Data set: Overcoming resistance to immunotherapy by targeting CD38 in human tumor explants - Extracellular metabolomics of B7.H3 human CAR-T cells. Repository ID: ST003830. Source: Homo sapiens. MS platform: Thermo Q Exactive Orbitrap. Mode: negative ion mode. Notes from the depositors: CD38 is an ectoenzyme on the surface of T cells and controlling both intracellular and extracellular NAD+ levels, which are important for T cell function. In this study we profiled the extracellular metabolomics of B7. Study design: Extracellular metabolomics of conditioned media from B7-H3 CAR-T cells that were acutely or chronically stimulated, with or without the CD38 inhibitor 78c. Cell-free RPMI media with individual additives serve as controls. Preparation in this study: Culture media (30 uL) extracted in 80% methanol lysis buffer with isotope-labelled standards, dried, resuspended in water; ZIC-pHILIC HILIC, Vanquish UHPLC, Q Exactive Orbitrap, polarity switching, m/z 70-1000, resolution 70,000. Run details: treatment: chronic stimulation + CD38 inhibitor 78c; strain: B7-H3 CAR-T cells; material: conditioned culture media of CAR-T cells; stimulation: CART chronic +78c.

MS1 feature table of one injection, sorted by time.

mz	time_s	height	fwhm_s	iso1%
164.071	544	1.7e6	24	-
227.115	544	1.4e6	11	-
172.061	544	1.3e6	15	-
449.077	544	1.3e6	10	-
144.038	544	1.3e6	6	-
160.061	544	1.1e6	25	-
195.810	544	1.1e6	10	-
166.047	544	9.3e5	10	-
196.054	544	9.2e5	13	-
371.100	544	7.7e5	6	-
187.022	544	7.0e5	7	-
381.084	544	5.9e5	14	-
308.117	544	4.8e5	10	-
479.084	544	4.1e5	8	-
366.072	544	3.9e5	16	-
152.035	544	3.7e5	8	-
311.037	545	2.5e6	16	-
84.009	545	1.6e6	25	-
249.025	545	1.5e6	14	-
264.072	545	1.5e6	14	-
493.100	545	1.4e6	13	-
122.061	545	1.1e6	13	-
135.045	545	1.0e6	132	-
176.071	545	9.7e5	41	-
255.072	545	8.6e5	8	-
425.063	545	7.9e5	14	-
385.116	545	7.3e5	16	-
116.972	545	7.0e5	7	-
282.065	545	5.2e5	14	-
352.057	545	4.7e5	8	-
320.062	545	4.4e5	7	-
492.104	545	3.5e5	10	-
148.991	546	1.5e6	13	-
341.109	546	1.2e6	10	-
317.024	546	1.2e6	10	-
293.051	546	1.0e6	46	-
110.024	546	8.6e5	34	-
239.077	546	6.8e5	10	-
178.072	546	6.2e5	15	-
184.061	546	5.8e5	21	-
267.072	546	4.2e5	11	-
291.071	546	3.8e5	8	-
351.093	546	3.5e5	9	-
293.010	548	2.2e6	11	-
141.019	548	1.4e6	18	-
116.071	548	1.4e6	86	-
72.993	548	1.4e6	9	-
96.977	548	1.0e6	82	-
299.098	548	1.0e6	7	-
151.984	548	9.6e5	11	-
457.063	548	6.5e5	11	-
194.045	548	6.3e5	14	-
176.038	548	5.4e5	7	-
107.035	548	4.9e5	11	-
307.047	548	4.1e5	18	-
431.067	548	3.9e5	14	-
103.040	548	3.9e5	17	-
407.083	548	3.1e5	14	-
73.029	549	2.2e6	14	-
97.029	549	1.9e6	23	-
225.061	549	1.0e6	13	-
177.040	549	7.9e5	21	-
153.017	549	7.9e5	14	-
221.012	549	7.7e5	13	-
330.051	549	7.7e5	25	-
168.066	549	5.2e5	24	-
483.091	549	4.2e5	7	-
81.034	549	3.9e5	10	-
313.033	549	3.7e5	9	-
171.041	549	3.7e5	15	-
185.045	549	3.6e5	21	-
198.077	549	3.1e5	24	-
275.054	549	3.1e5	8	-
181.071	550	2.0e6	19	-
265.056	550	1.9e6	11	-
239.023	550	7.6e5	11	-
123.009	550	6.6e5	54	-
113.020	550	5.0e5	5	-
166.051	550	4.2e5	13	-
207.051	550	4.1e5	11	-
86.033	550	4.1e5	10	-
164.083	550	3.5e5	14	-
262.064	550	3.3e5	8	-
546.171	551	1.5e6	9	-
205.052	551	1.4e6	19	-
335.062	551	1.2e6	11	-
141.018	551	9.7e5	31	-
282.033	551	9.1e5	22	-
91.028	551	7.2e5	15	-
351.110	551	4.6e5	7	-
377.072	551	4.3e5	9	-
187.042	551	4.1e5	17	-
204.056	551	3.6e5	15	-
283.029	552	2.9e6	24	-
542.141	552	6.6e5	18	-
139.040	552	6.1e5	17	-
511.110	552	5.9e5	14	-
453.105	552	4.4e5	11	-
246.061	552	4.0e5	21	-
103.028	552	3.8e5	25	-
193.035	552	3.7e5	9	-
206.067	552	3.4e5	19	-
151.061	552	2.9e5	14	-
199.061	552	2.6e5	8	-
245.030	553	2.0e6	16	-
155.994	553	1.3e6	9	-
395.099	553	9.1e5	9	-
435.078	553	8.1e5	17	-
281.027	553	7.8e5	8	-
395.084	553	6.8e5	9	-
227.064	553	5.6e5	7	-
391.069	553	4.8e5	9	-
394.080	553	3.5e5	13	-
396.095	553	3.1e5	9	-
162.041	553	2.9e5	18	-
444.086	553	2.6e5	5	-
145.054	555	2.5e6	9	-
554.158	555	2.5e6	8	-
323.079	555	2.4e6	10	11
76.970	555	2.0e6	97	-
115.040	555	1.4e6	28	-
91.040	555	1.3e6	53	-
300.120	555	1.1e6	13	-
239.065	555	1.1e6	7	-
445.082	555	1.1e6	11	-
322.083	555	9.2e5	8	-
175.061	555	8.6e5	9	-
145.051	555	6.6e5	15	-
127.040	555	6.5e5	22	-
535.156	555	6.0e5	13	-
371.071	555	5.9e5	11	-
471.079	555	5.4e5	11	-
126.028	555	5.1e5	21	-
109.029	555	4.7e5	15	-
164.056	555	4.4e5	10	-
335.095	555	4.4e5	13	-
303.035	555	4.0e5	11	-
416.178	555	4.0e5	9	-
181.050	555	3.6e5	14	-
233.066	555	3.5e5	7	-
411.095	555	3.2e5	8	-
333.111	556	2.2e6	8	-
350.078	556	1.4e6	8	-
361.007	556	1.4e6	10	-
321.079	556	1.3e6	16	-
495.163	556	1.1e6	8	-
320.067	556	1.0e6	11	-
227.103	556	9.4e5	15	-
205.017	556	8.8e5	10	-
145.074	556	6.6e5	6	-
332.114	556	5.7e5	8	-
378.085	556	5.6e5	14	-
433.079	556	5.5e5	11	-
145.040	556	5.4e5	13	-
187.072	556	4.3e5	9	-
333.063	556	4.0e5	11	-
189.051	556	3.7e5	17	-
174.013	556	3.6e5	13	-
223.046	556	3.5e5	13	-
365.135	556	3.5e5	13	-
365.089	556	3.3e5	10	-
191.056	556	2.9e5	13	-
567.119	556	2.8e5	6	-
423.094	556	2.7e5	13	-
315.100	556	2.6e5	7	-
145.071	557	7.6e5	11	-
348.074	557	6.6e5	9	-
361.058	557	5.6e5	11	-
126.019	557	4.5e5	23	-
307.084	557	3.2e5	8	-
154.998	557	2.8e5	9	-
459.169	558	1.3e6	9	31
125.035	558	1.2e6	10	-
101.072	558	1.2e6	10	-
329.087	558	1.1e6	10	-
165.019	558	9.9e5	17	-
255.233	558	8.7e5	505	25
181.038	558	7.8e5	10	-
319.027	558	6.8e5	10	-
168.015	558	4.7e5	9	-
458.125	558	4.3e5	7	-
135.056	558	4.2e5	39	-
84.045	558	4.1e5	9	-
362.090	558	3.9e5	5	-
394.116	558	3.7e5	8	-
627.222	558	3.6e5	8	-
185.041	558	3.6e5	10	-
481.148	558	3.3e5	8	-
151.040	558	2.8e5	23	-
199.036	558	2.6e5	8	-
230.066	559	2.3e6	10	-
109.040	559	2.0e6	11	-
291.131	559	1.7e6	8	-
99.045	559	1.6e6	22	-
247.093	559	1.5e6	11	-
449.122	559	8.4e5	6	-
98.025	559	7.7e5	119	-
245.077	559	6.0e5	8	-
259.056	559	5.6e5	9	-
507.126	559	4.7e5	6	-
